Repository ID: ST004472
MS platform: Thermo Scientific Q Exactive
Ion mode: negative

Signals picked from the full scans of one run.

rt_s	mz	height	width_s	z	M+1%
934	598.954	3.3e5	8	-	-
934	180.037	3.0e5	5	1	22
934	236.065	2.7e5	5	-	-
934	118.051	2.1e5	9	-	-
934	185.076	1.9e5	7	-	-
934	343.001	1.6e5	7	-	-
934	352.213	1.5e5	6	-	-
934	104.035	1.4e5	4	-	-
934	265.074	1.3e5	5	-	-
934	180.932	1.0e5	7	-	-
934	483.965	8.5e4	5	-	-
934	168.066	6.5e4	7	-	-
934	114.936	2.5e5	3	-	-
934	516.950	1.9e5	8	-	-
934	227.004	1.4e5	5	-	-
934	98.975	1.2e5	8	-	-
934	141.046	9.8e4	6	-	-
934	720.949	9.6e4	6	-	-
934	451.982	8.7e4	5	-	-
934	638.946	8.6e4	6	-	-
934	262.877	8.0e4	9	-	-
934	381.009	7.6e4	8	-	-
934	556.944	7.0e4	4	-	-
934	868.923	5.5e4	3	-	-
935	115.040	2.7e5	16	-	-
935	305.191	2.6e5	4	-	-
935	118.041	1.4e5	62	-	-
935	180.931	1.1e5	12	-	-
935	387.266	1.1e5	4	-	-
935	235.181	1.0e5	7	-	-
935	557.952	6.7e4	7	-	-
935	130.060	5.9e4	4	-	-
935	786.921	5.4e4	5	-	-
935	178.983	4.9e4	3	-	-
936	352.945	2.4e5	14	-	-
936	434.948	2.2e5	10	-	-
936	141.042	2.1e5	2	-	-
936	224.999	1.4e5	7	-	-
936	104.035	1.2e5	3	-	-
936	533.985	7.2e4	3	-	-
936	622.915	7.1e4	3	-	-
936	369.980	7.1e4	7	-	-
936	141.058	6.1e4	6	-	-
936	200.023	5.7e4	6	-	-
936	140.943	4.8e4	3	-	-
936	429.992	4.5e4	3	-	-
936	100.009	2.0e5	21	-	-
936	74.023	9.2e4	28	-	-
936	196.073	7.3e4	81	-	-
936	141.124	7.0e4	10	-	-
936	101.010	6.3e4	6	-	-
936	344.958	6.1e4	6	-	-
936	704.918	5.5e4	6	-	-
936	330.988	5.4e4	7	-	-
936	347.990	5.0e4	7	-	-
937	196.994	3.2e5	8	-	-
937	140.997	2.7e5	2	-	-
937	258.986	1.3e5	14	-	-
937	181.087	8.7e4	3	-	-
937	140.987	7.4e4	6	-	-
937	123.048	7.4e4	16	-	-
937	183.069	5.8e4	7	-	-
937	131.044	4.8e4	7	-	-
937	257.015	4.5e4	6	-	-
937	365.031	4.6e4	3	-	-
937	129.976	4.2e4	4	-	-
937	495.946	4.2e4	5	-	-
938	260.998	2.2e5	30	-	-
938	154.947	2.2e5	8	-	-
938	255.233	1.8e5	152	-	-
938	140.999	1.6e5	7	-	-
938	293.999	7.9e4	7	-	-
938	137.024	5.6e4	6	-	-
938	232.924	5.4e4	3	-	-
938	149.944	5.3e4	13	-	-
938	474.940	4.7e4	3	-	-
938	103.956	4.1e4	5	-	-
938	176.983	4.3e5	25	-	-
938	224.165	3.6e5	9	1	18
938	89.024	3.4e5	12	-	-
938	235.953	2.0e5	7	-	-
938	278.000	2.0e5	4	-	-
938	147.946	1.3e5	19	-	-
938	104.035	1.2e5	3	-	-
938	313.930	1.2e5	3	-	-
938	232.979	8.7e4	9	-	-
938	355.977	8.4e4	2	-	-
938	132.923	7.9e4	9	-	-
938	103.022	5.1e4	7	-	-
938	320.047	4.8e4	3	-	-
938	135.945	4.7e4	6	-	-
939	148.970	1.2e5	6	-	-
939	147.962	7.3e4	5	-	-
939	262.955	6.5e4	16	-	-
939	173.957	4.9e4	5	-	-
939	263.149	4.7e4	5	-	-
939	73.029	4.3e5	3	-	-
939	299.006	1.2e5	37	-	-
939	99.038	1.1e5	7	-	-
939	135.971	9.7e4	8	-	-
939	136.052	5.3e4	137	-	-
939	162.939	5.3e4	4	-	-
939	117.075	5.1e4	44	-	-
939	134.973	4.8e4	27	-	-
939	352.006	4.6e4	28	-	-
939	130.060	4.5e4	2	-	-
939	143.075	4.0e4	7	-	-
940	76.970	1.2e5	26	-	-
940	313.171	5.9e4	18	-	-
941	101.981	3.7e5	6	-	-
941	96.976	1.2e5	73	-	-
941	115.920	1.2e5	10	-	-
941	160.935	1.1e5	6	-	-
941	196.983	4.4e4	4	-	-
941	114.934	1.2e5	6	-	-
941	159.939	1.0e5	5	-	-
941	98.975	9.2e4	12	-	-
941	158.989	8.7e4	37	-	-
941	141.235	5.7e4	7	-	-
942	194.905	4.1e5	5	-	-
942	236.952	2.5e5	5	-	-
942	270.942	1.8e5	39	-	-
942	99.926	1.4e5	7	-	-
942	104.035	1.1e5	75	-	-
942	195.905	6.1e4	5	-	-
942	130.060	5.7e4	3	-	-
942	85.029	4.1e4	12	-	-
942	117.928	2.0e5	47	-	-
942	100.985	1.3e5	40	-	-
942	118.927	5.3e4	8	-	-
942	137.024	4.9e4	44	-	-
942	156.944	4.0e4	6	-	-
943	174.934	4.6e4	7	-	-
944	392.938	5.2e4	15	-	-
944	77.015	6.2e4	5	-	-
945	283.264	9.8e4	33	1	26
945	144.975	8.3e4	32	-	-
945	156.998	7.8e4	13	-	-
946	188.939	7.0e4	43	-	-
946	98.975	6.5e4	8	-	-
947	140.999	9.7e4	6	-	-
947	141.966	8.5e4	5	-	-
948	125.900	2.6e5	63	-	-
948	142.073	7.7e4	3	-	-
948	140.992	7.0e4	4	-	-
949	127.897	1.0e5	55	-	-
949	129.055	1.4e5	20	-	-
949	162.960	9.9e4	49	-	-
950	143.991	3.3e5	9	-	-
950	99.038	6.2e4	6	-	-
951	147.022	4.6e4	5	-	-
951	140.997	1.1e5	5	-	-
951	141.041	5.8e4	10	-	-
952	101.981	1.5e5	44	-	-
953	116.934	4.0e5	100	-	-
953	77.015	6.6e4	7	-	-
953	141.966	5.4e4	7	-	-
953	222.915	4.9e4	10	-	-
953	458.909	4.1e4	30	-	-
954	125.899	2.0e5	62	-	-
954	188.905	7.3e4	37	-	-
954	140.992	6.4e4	10	-	-
955	186.103	1.0e5	46	-	-
955	141.036	8.2e4	11	-	-
955	376.906	5.4e4	31	-	-
958	310.935	8.3e4	44	-	-
958	77.015	4.9e4	4	-	-
959	400.867	4.7e4	25	-	-
960	294.903	5.6e4	43	-	-
960	155.065	5.4e4	7	-	-
960	211.882	6.1e4	27	-	-
960	130.060	4.6e4	13	-	-
961	143.991	2.8e5	5	1	4
961	77.015	5.7e4	7	-	-
961	141.036	5.5e4	10	-	-
961	146.909	5.1e4	4	-	-
962	141.004	8.9e4	3	-	-
963	155.065	4.4e4	4	-	-
963	145.970	7.6e4	75	-	-
964	130.060	4.6e4	4	-	-
966	143.991	2.6e5	73	-	-
966	228.931	7.5e4	48	-	-
966	217.835	6.1e4	35	-	-
966	334.896	4.2e4	36	-	-
967	147.022	5.5e4	17	-	-
967	135.895	5.3e4	31	-	-
967	130.060	5.0e4	94	-	-
967	131.035	6.2e4	103	-	-
967	155.065	5.1e4	10	-	-
968	136.892	1.5e5	31	-	-
969	134.894	4.3e5	35	-	-
969	215.837	1.3e5	70	-	-
970	96.960	6.9e4	74	-	-
971	147.023	5.6e4	5	-	-
977	140.963	4.5e5	13	-	-
977	155.065	6.0e4	2	-	-
977	147.023	4.1e4	4	-	-
977	162.893	4.1e4	53	-	-
977	98.972	1.4e5	25	-	-
977	241.012	5.0e4	68	-	-
979	77.015	6.6e4	93	-	-
982	116.972	4.2e4	4	-	-
986	239.039	1.6e5	23	-	-
986	365.051	9.8e4	95	-	-
986	155.065	8.0e4	11	-	-
986	116.972	4.0e4	4	-	-
987	140.963	2.9e5	3	-	-
989	270.003	3.6e5	117	-	-
989	140.964	2.2e5	3	-	-
991	140.963	2.5e5	3	-	-
994	141.070	2.6e5	11	-	-
995	271.998	1.4e5	108	-	-
996	146.908	4.1e4	11	-	-
997	155.065	5.7e4	7	-	-
1000	155.065	5.6e4	3	-	-
1002	140.963	2.2e5	7	-	-
1003	141.069	1.0e5	3	-	-
1003	155.065	6.0e4	20	-	-
1006	141.070	2.0e5	8	-	-
1006	147.022	5.5e4	4	-	-
1008	140.964	1.9e5	9	-	-
1009	156.998	1.0e5	38	-	-
1010	282.957	4.2e4	48	-	-
1011	140.963	1.8e5	7	-	-
1011	141.070	8.5e4	3	-	-
1011	146.909	5.6e4	14	-	-
1013	147.022	5.8e4	7	-	-
1018	211.882	4.8e4	41	-	-
1019	141.070	1.6e5	7	-	-
1019	147.022	5.8e4	11	-	-
1025	155.065	5.7e4	10	-	-
1025	146.909	5.5e4	10	-	-
1025	140.963	1.6e5	24	-	-
1025	141.070	7.0e4	5	-	-
1035	147.022	5.4e4	6	-	-
1036	313.931	1.8e5	39	-	-
1036	156.998	1.1e5	25	-	-
1039	141.070	1.3e5	6	-	-
1039	155.065	5.6e4	14	-	-
1041	140.964	1.2e5	5	-	-
1042	147.022	5.1e4	6	-	-
1044	173.030	4.8e4	3	-	-
1045	173.176	7.7e4	7	-	-
1046	320.047	1.5e5	82	-	-
1046	140.963	1.2e5	4	-	-
1046	145.042	7.9e4	3	-	-
1046	131.035	6.2e4	3	-	-
1046	154.940	4.5e4	6	-	-
1046	146.909	4.4e4	5	-	-
1047	173.031	9.3e4	4	-	-
1047	145.153	4.9e4	4	-	-
1048	196.994	2.1e5	76	-	-
1048	258.082	1.0e5	35	-	-
1048	178.059	4.6e4	35	-	-
1048	255.107	3.2e5	33	1	8
1048	76.970	1.6e5	180	-	-
1048	155.065	9.1e4	7	-	-
1048	195.086	8.7e4	35	-	-
1049	104.035	4.8e4	12	-	-
1049	141.070	1.1e5	6	-	-
1049	147.023	4.4e4	11	-	-
1051	131.035	7.1e4	8	-	-
1052	369.198	6.2e4	29	-	-
1053	145.154	1.9e5	6	-	-
1053	239.039	1.3e5	29	-	-
1053	398.123	4.6e4	44	-	-
1053	147.022	4.3e4	8	-	-
1054	104.035	5.0e4	9	-	-
1054	93.046	4.4e4	39	-	-
1055	156.077	2.2e5	36	-	-
1055	141.070	1.1e5	12	-	-
1056	132.086	1.3e5	35	-	-
1056	174.101	1.3e5	33	-	-
1056	173.031	1.1e5	11	-	-
1056	155.065	9.7e4	9	-	-
1056	341.191	8.3e4	25	-	-
1056	185.090	6.5e4	26	-	-
1057	227.101	3.5e5	34	1	9
1057	145.043	2.2e5	7	-	-
1057	230.075	1.7e5	28	-	-
1057	217.057	1.2e5	43	1	9
1057	156.998	1.2e5	40	-	-
1057	241.086	1.0e5	30	-	-
1057	347.216	5.5e4	24	-	-
1057	154.940	4.4e4	11	-	-
1059	236.100	6.3e4	35	-	-
1059	147.022	4.1e4	6	-	-
1060	248.071	5.6e4	53	-	-
1061	104.035	4.6e4	10	-	-
1061	145.042	2.1e5	8	-	-
1061	140.963	9.9e4	3	-	-
1061	173.032	9.7e4	11	-	-
1061	313.185	4.0e4	26	-	-
1064	145.154	2.0e5	18	-	-
1064	155.065	7.4e4	9	-	-
1065	145.043	2.0e5	9	1	8
1065	140.964	9.9e4	8	-	-
1066	146.909	4.1e4	26	-	-
1066	293.063	6.7e4	65	-	-
1066	77.015	5.6e4	4	-	-
1067	319.063	6.7e4	33	-	-
1068	173.177	8.2e4	17	-	-
1068	271.081	5.5e4	73	-	-
1069	173.032	5.4e4	3	-	-
1070	145.042	1.4e5	12	-	-
1070	141.069	7.8e4	7	-	-
1071	141.070	9.6e4	18	-	-
1071	155.063	4.1e4	13	-	-
1075	155.065	5.3e4	6	-	-
1075	104.035	4.0e4	11	-	-
1080	140.963	8.7e4	22	-	-
1080	154.940	4.2e4	21	-	-
1080	141.071	6.0e4	10	-	-
1085	265.057	7.7e4	68	-	-
1087	96.939	5.2e4	18	-	-
1087	155.065	4.7e4	13	-	-
1092	187.128	5.4e4	9	-	-
1093	279.997	4.3e4	96	-	-
1094	145.043	6.0e4	3	-	-
1097	355.978	6.8e4	65	-	-
1098	279.000	5.4e4	99	-	-
1099	140.964	7.1e4	9	-	-
1099	96.939	6.5e4	9	-	-
1100	141.071	7.0e4	6	-	-
1100	97.000	6.2e4	10	-	-
1110	141.071	4.3e4	6	-	-
1111	140.963	6.6e4	11	-	-
1113	96.939	7.6e4	10	-	-
1113	214.131	4.4e4	11	-	-
1116	96.939	6.4e4	3	-	-
1118	141.070	5.7e4	4	-	-
1118	140.964	4.8e4	7	-	-
1124	140.963	5.9e4	8	-	-
1125	96.939	8.5e4	8	-	-
1125	154.940	4.0e4	8	-	-
1128	97.000	8.8e4	22	-	-
1128	141.071	5.0e4	8	-	-
1128	96.960	4.0e4	5	-	-
1131	96.960	4.3e4	5	-	-
1136	96.939	8.9e4	5	-	-
1137	96.960	4.0e4	5	-	-
1139	140.964	4.8e4	3	-	-
